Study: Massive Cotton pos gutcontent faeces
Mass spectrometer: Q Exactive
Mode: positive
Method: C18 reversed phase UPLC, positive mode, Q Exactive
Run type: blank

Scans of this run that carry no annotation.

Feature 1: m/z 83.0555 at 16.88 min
ions = {67.030: 3, 57.054: 100, 56.050: 74}

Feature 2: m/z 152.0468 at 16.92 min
ions = {138.980: 9, 133.975: 9, 116.972: 4, 115.964: 14, 111.021: 70, 100.014: 7, 97.010: 12, 88.005: 100, 79.000: 24, 69.994: 4}

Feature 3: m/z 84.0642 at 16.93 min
ions = {84.064: 65, 67.030: 6, 57.054: 100, 56.050: 84}

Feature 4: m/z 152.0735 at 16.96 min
ions = {138.980: 9, 133.975: 9, 116.972: 4, 115.964: 14, 111.021: 75, 100.014: 10, 97.010: 14, 91.009: 4, 88.005: 100, 79.000: 24}

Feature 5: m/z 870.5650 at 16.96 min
ions = {870.565: 100, 592.268: 63, 591.260: 31, 533.255: 56, 531.239: 61, 520.247: 18, 519.239: 50, 492.252: 14, 460.226: 26, 459.218: 56}

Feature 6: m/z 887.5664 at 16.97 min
ions = {887.567: 58, 609.270: 100, 608.262: 28, 591.260: 29, 559.234: 11, 550.254: 9, 549.249: 33, 548.240: 8, 531.239: 20, 503.244: 17}

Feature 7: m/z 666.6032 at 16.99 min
ions = {643.588: 26, 414.322: 4, 391.306: 31, 194.030: 9, 178.035: 4, 171.014: 100, 155.019: 23, 153.003: 47, 137.009: 22, 121.014: 5}

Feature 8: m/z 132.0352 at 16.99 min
ions = {117.960: 8, 115.964: 16, 112.018: 7, 111.021: 12, 98.008: 8, 97.010: 8, 89.002: 67, 88.005: 100, 79.997: 10, 79.000: 22}

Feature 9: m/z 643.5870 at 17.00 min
ions = {643.587: 35, 391.306: 35, 389.290: 6, 194.030: 9, 178.035: 4, 171.014: 100, 155.019: 22, 153.003: 45, 137.009: 18, 121.014: 6}

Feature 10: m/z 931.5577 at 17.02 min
ions = {903.563: 41, 885.551: 7, 653.259: 7, 625.266: 100, 607.255: 10, 597.271: 30, 593.239: 66, 565.245: 22, 547.235: 8, 537.251: 15}

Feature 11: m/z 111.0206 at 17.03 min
ions = {97.010: 8, 88.005: 100, 79.000: 49, 70.066: 35}

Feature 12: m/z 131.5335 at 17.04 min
ions = {116.972: 3, 115.964: 11, 111.021: 11, 109.016: 4, 108.004: 3, 97.010: 12, 88.005: 100, 79.000: 25}

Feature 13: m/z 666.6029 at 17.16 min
ions = {643.587: 28, 414.322: 5, 391.306: 34, 389.290: 4, 194.030: 8, 178.035: 4, 171.014: 100, 155.019: 22, 153.003: 48, 137.008: 18}

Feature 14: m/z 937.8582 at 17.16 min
ions = {937.862: 100, 435.277: 7, 229.001: 83, 214.986: 38, 213.006: 32, 210.991: 16, 198.991: 14, 197.012: 23, 196.975: 9, 194.996: 12}

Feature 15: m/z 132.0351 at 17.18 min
ions = {115.964: 14, 112.018: 9, 111.021: 18, 100.014: 9, 98.007: 8, 97.010: 12, 89.002: 61, 88.005: 100, 79.997: 9, 79.000: 14}

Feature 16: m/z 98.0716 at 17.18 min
ions = {98.072: 98, 81.045: 17, 71.069: 2, 71.061: 11, 70.066: 3, 57.045: 100, 56.050: 8, 54.034: 4}

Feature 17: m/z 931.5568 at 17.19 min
ions = {903.563: 46, 885.552: 8, 625.266: 100, 607.255: 11, 606.246: 9, 597.271: 33, 593.240: 65, 565.245: 25, 547.234: 11, 537.250: 22}

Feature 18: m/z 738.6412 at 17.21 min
ions = {715.627: 14, 597.488: 2, 461.330: 22, 211.064: 3, 209.048: 100, 193.053: 7, 73.047: 3}

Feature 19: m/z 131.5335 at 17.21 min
ions = {116.972: 5, 115.964: 13, 111.021: 7, 100.014: 4, 97.010: 10, 92.009: 3, 88.005: 100, 82.053: 3, 79.000: 25}

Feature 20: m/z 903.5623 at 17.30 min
ions = {903.561: 51, 870.566: 17, 625.265: 100, 624.254: 16, 607.257: 11, 597.271: 28, 593.239: 53, 565.244: 20, 547.234: 10, 537.250: 22}

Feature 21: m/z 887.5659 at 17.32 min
ions = {887.566: 83, 609.270: 100, 608.261: 44, 591.260: 24, 550.253: 14, 549.249: 44, 536.240: 10, 535.234: 12, 531.239: 15, 475.213: 11}

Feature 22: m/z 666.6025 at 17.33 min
ions = {643.587: 26, 414.322: 4, 391.306: 29, 194.030: 9, 178.035: 4, 171.014: 100, 155.019: 23, 153.003: 43, 137.008: 19, 121.014: 5}

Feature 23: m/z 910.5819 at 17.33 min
ions = {910.592: 32, 870.565: 100, 632.287: 17, 592.268: 37, 591.260: 15, 572.265: 11, 533.256: 27, 531.239: 39, 519.239: 28, 459.217: 25}

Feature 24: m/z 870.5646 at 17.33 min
ions = {870.565: 100, 592.268: 63, 591.260: 31, 533.255: 64, 531.239: 62, 520.247: 19, 519.239: 53, 492.252: 14, 460.226: 23, 459.218: 59}

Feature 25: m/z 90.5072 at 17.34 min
ions = {72.045: 100, 66.995: 17, 58.029: 89}

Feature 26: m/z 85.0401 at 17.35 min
ions = {85.040: 80, 68.050: 100, 58.066: 62, 58.029: 28, 57.045: 11}

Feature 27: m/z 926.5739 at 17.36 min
ions = {926.579: 40, 886.560: 100, 648.281: 49, 616.255: 23, 608.263: 58, 607.252: 30, 588.261: 11, 549.251: 20, 535.234: 15, 475.214: 13}

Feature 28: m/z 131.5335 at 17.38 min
ions = {127.059: 3, 116.972: 4, 115.964: 16, 111.922: 3, 111.021: 8, 97.010: 11, 88.005: 100, 79.000: 20, 78.114: 3}

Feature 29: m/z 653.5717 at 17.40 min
ions = {653.572: 100, 419.301: 2, 185.030: 30, 171.014: 10, 169.035: 10, 167.019: 19, 155.019: 3, 153.004: 7, 151.024: 4, 137.009: 4}

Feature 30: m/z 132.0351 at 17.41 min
ions = {117.960: 9, 115.964: 16, 112.018: 9, 111.021: 13, 98.008: 10, 97.010: 16, 89.003: 56, 88.005: 100, 79.997: 13, 79.000: 22}
